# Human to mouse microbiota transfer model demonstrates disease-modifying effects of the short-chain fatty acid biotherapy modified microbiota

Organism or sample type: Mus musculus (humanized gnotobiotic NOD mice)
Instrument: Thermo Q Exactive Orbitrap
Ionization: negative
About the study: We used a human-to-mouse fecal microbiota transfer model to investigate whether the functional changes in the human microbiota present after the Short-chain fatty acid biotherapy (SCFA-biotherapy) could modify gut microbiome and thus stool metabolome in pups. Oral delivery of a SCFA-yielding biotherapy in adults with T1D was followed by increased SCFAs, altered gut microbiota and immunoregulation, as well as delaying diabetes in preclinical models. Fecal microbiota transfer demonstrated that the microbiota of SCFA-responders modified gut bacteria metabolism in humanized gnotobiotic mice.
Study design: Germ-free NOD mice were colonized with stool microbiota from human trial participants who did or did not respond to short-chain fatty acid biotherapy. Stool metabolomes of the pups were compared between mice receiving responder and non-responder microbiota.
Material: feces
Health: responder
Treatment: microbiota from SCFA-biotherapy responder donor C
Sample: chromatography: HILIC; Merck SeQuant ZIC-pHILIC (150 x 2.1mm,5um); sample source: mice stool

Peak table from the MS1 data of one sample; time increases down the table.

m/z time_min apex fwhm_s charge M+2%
98.967 14.29 6.7e5 18 - -
157.014 14.29 5.4e5 41 - -
146.036 14.29 4.0e5 5 - -
245.043 14.29 3.9e5 16 - -
282.129 14.29 2.9e5 16 - -
218.067 14.30 2.4e6 56 - -
96.970 14.30 1.8e6 20 - -
320.044 14.30 9.2e5 27 - -
377.168 14.30 5.2e5 16 - -
306.119 14.30 2.6e5 36 - -
293.100 14.32 6.9e5 17 - -
267.135 14.32 3.0e5 24 - -
178.072 14.32 2.6e5 28 - -
262.056 14.33 1.1e6 68 - -
146.025 14.33 6.4e5 9 - -
85.029 14.33 6.1e5 34 - -
139.003 14.33 4.9e5 20 - -
344.005 14.33 4.0e5 17 - -
196.054 14.35 2.2e6 28 - -
274.128 14.35 6.0e5 18 - -
428.167 14.35 3.7e5 25 - -
237.124 14.35 3.4e5 15 - -
231.070 14.36 4.8e5 40 - -
401.120 14.36 4.0e5 27 - -
107.522 14.36 3.7e5 15 - -
374.156 14.36 3.7e5 14 - -
342.112 14.36 3.2e5 27 - -
219.070 14.36 2.7e5 18 - -
237.007 14.36 2.5e5 17 - -
94.980 14.38 2.3e6 9 - -
202.072 14.38 1.1e6 19 - -
195.032 14.38 3.4e5 11 - -
230.028 14.38 2.7e5 26 - -
332.146 14.39 8.0e5 18 1 -
175.061 14.39 7.1e5 37 - -
328.089 14.39 4.6e5 21 - -
336.072 14.39 4.4e5 37 - -
250.039 14.39 3.4e5 31 - -
368.157 14.39 3.3e5 23 - -
174.077 14.41 8.1e5 46 - -
197.055 14.41 5.8e5 30 - -
182.057 14.41 4.2e5 12 - -
470.145 14.41 4.1e5 14 - -
464.215 14.41 3.1e5 15 - -
254.078 14.41 2.9e5 31 - -
382.197 14.41 2.8e5 22 - -
341.109 14.42 2.3e6 75 - -
170.046 14.42 4.8e5 33 - -
201.124 14.42 4.2e5 17 - -
146.062 14.42 4.1e5 17 - -
190.061 14.42 4.0e5 12 - -
288.072 14.42 3.9e5 20 - -
335.103 14.42 2.6e5 14 - -
360.141 14.42 2.6e5 22 - -
144.066 14.44 1.1e6 32 - -
194.032 14.44 1.0e6 16 1 -
267.029 14.44 3.8e5 26 - -
167.035 14.44 2.7e5 42 - -
196.028 14.46 2.5e6 25 - -
173.045 14.46 6.4e5 52 - -
189.060 14.47 2.1e6 21 - -
286.059 14.47 7.8e5 33 - -
146.055 14.47 6.8e5 14 - -
146.026 14.47 5.5e5 9 - -
123.061 14.47 5.3e5 18 - -
146.068 14.47 4.5e5 4 - -
452.140 14.47 4.1e5 60 - -
277.140 14.47 3.6e5 15 - -
242.078 14.47 3.0e5 17 - -
414.162 14.47 2.9e5 23 - -
314.055 14.47 2.5e5 45 - -
89.024 14.49 1.9e6 6 - -
256.094 14.49 8.7e5 38 1 -
121.029 14.49 6.0e5 22 - -
187.025 14.49 4.9e5 21 - -
383.099 14.49 4.3e5 15 - -
381.082 14.49 3.0e5 29 - -
321.131 14.49 2.8e5 19 - -
416.168 14.49 2.8e5 36 - -
357.141 14.49 2.7e5 66 - -
118.051 14.50 2.7e6 19 - -
311.056 14.50 8.8e5 58 - -
323.056 14.50 3.2e5 18 - -
410.130 14.50 2.6e5 14 - -
238.039 14.52 9.9e5 22 - -
249.097 14.52 9.5e5 18 - -
146.065 14.52 8.6e5 18 - -
243.062 14.52 6.0e5 40 - -
374.168 14.52 4.9e5 13 - -
216.036 14.52 4.8e5 20 - -
171.030 14.52 4.1e5 25 - -
275.076 14.52 3.8e5 37 - -
299.078 14.52 2.9e5 16 - -
266.088 14.53 4.2e5 25 - -
343.125 14.53 3.9e5 47 - -
340.125 14.53 2.8e5 37 - -
165.019 14.55 2.4e6 22 - -
255.051 14.55 1.3e6 33 - -
278.088 14.55 9.4e5 29 - -
206.067 14.55 5.6e5 25 - -
145.050 14.55 3.9e5 64 - -
85.029 14.55 3.6e5 42 - -
381.103 14.55 2.9e5 24 - -
260.077 14.56 1.4e6 60 1 -
205.071 14.56 9.9e5 40 - -
247.046 14.56 6.5e5 36 - -
226.083 14.56 5.4e5 14 - -
316.067 14.56 4.0e5 22 - -
176.044 14.56 3.8e5 16 - -
215.115 14.56 3.6e5 14 - -
303.018 14.56 3.3e5 21 - -
273.073 14.56 3.2e5 28 - -
217.029 14.58 2.1e6 16 1 -
248.077 14.58 1.4e6 59 - -
270.061 14.58 1.2e6 28 - -
141.017 14.58 9.0e5 26 - -
244.082 14.58 8.9e5 19 - -
228.051 14.58 7.0e5 46 - -
619.106 14.58 3.8e5 15 - -
501.145 14.58 3.5e5 38 - -
338.088 14.58 2.8e5 29 - -
130.062 14.58 2.6e5 15 - -
155.065 14.59 5.6e5 19 - -
291.156 14.59 5.4e5 17 - -
155.035 14.59 3.5e5 63 - -
232.028 14.59 3.0e5 39 - -
285.028 14.61 7.1e5 15 - -
227.023 14.61 4.9e5 19 - -
367.105 14.61 4.3e5 21 - -
156.066 14.61 4.2e5 17 - -
301.104 14.61 3.9e5 27 - -
327.115 14.61 3.3e5 37 - -
225.040 14.61 2.9e5 45 - -
163.073 14.61 2.7e5 17 - -
142.996 14.61 2.7e5 9 - -
286.106 14.62 5.1e5 23 - -
258.109 14.62 3.8e5 22 - -
228.099 14.62 3.3e5 16 - -
425.167 14.62 3.3e5 30 - -
88.040 14.64 1.2e6 6 - -
180.059 14.64 7.0e5 20 - -
416.119 14.64 3.8e5 31 - -
271.129 14.64 3.6e5 11 - -
277.056 14.64 2.8e5 27 - -
614.192 14.64 2.7e5 17 - -
267.110 14.64 2.5e5 33 - -
164.072 14.65 1.6e6 19 1 -
223.109 14.65 1.4e6 14 - -
394.173 14.65 4.0e5 18 - -
446.177 14.68 4.7e5 19 - -
501.095 14.68 4.5e5 16 2 -
303.120 14.68 4.4e5 24 - -
94.980 14.70 2.6e6 14 - -
200.056 14.70 2.5e6 38 1 -
210.040 14.70 6.8e5 29 - -
344.098 14.70 3.3e5 16 - -
202.083 14.71 1.4e6 16 - -
187.109 14.71 1.4e6 16 - -
225.007 14.71 8.5e5 57 - -
173.057 14.71 6.6e5 18 - -
146.068 14.73 6.9e5 11 - -
333.728 14.73 3.4e5 10 - -
360.093 14.73 3.0e5 45 - -
362.108 14.73 2.6e5 24 - -
299.041 14.76 1.4e6 18 - -
225.061 14.76 5.5e5 29 - -
186.051 14.76 4.9e5 23 - -
94.980 14.77 2.7e6 8 - -
315.130 14.77 2.7e6 18 1 -
204.051 14.77 1.5e6 32 1 -
329.109 14.77 5.4e5 15 - -
222.991 14.77 5.3e5 20 - -
279.018 14.77 4.3e5 18 - -
87.009 14.77 3.9e5 52 - -
261.028 14.77 3.9e5 16 - -
172.061 14.77 3.6e5 34 - -
309.083 14.77 2.6e5 72 - -
206.057 14.79 1.0e6 36 - -
330.099 14.79 2.9e5 19 - -
271.057 14.80 2.6e6 16 1 -
146.030 14.80 1.1e6 16 - -
225.099 14.80 3.3e5 16 - -
440.131 14.80 3.3e5 17 - -
393.100 14.80 2.7e5 13 - -
170.976 14.80 2.6e5 57 - -
300.049 14.82 1.5e6 16 - -
259.082 14.82 1.2e6 28 - -
245.077 14.82 7.3e5 16 - -
270.109 14.82 6.8e5 22 - -
243.017 14.82 5.8e5 24 - -
92.047 14.82 3.6e5 11 - -
278.034 14.82 2.8e5 52 - -
130.051 14.84 2.7e6 40 - -
146.065 14.84 2.4e6 16 - -
244.046 14.84 2.3e6 19 - -
146.023 14.84 1.8e6 8 - -
276.072 14.84 1.1e6 38 - -
199.061 14.84 7.5e5 31 - -
257.125 14.84 6.3e5 16 - -
325.035 14.84 5.0e5 18 - -
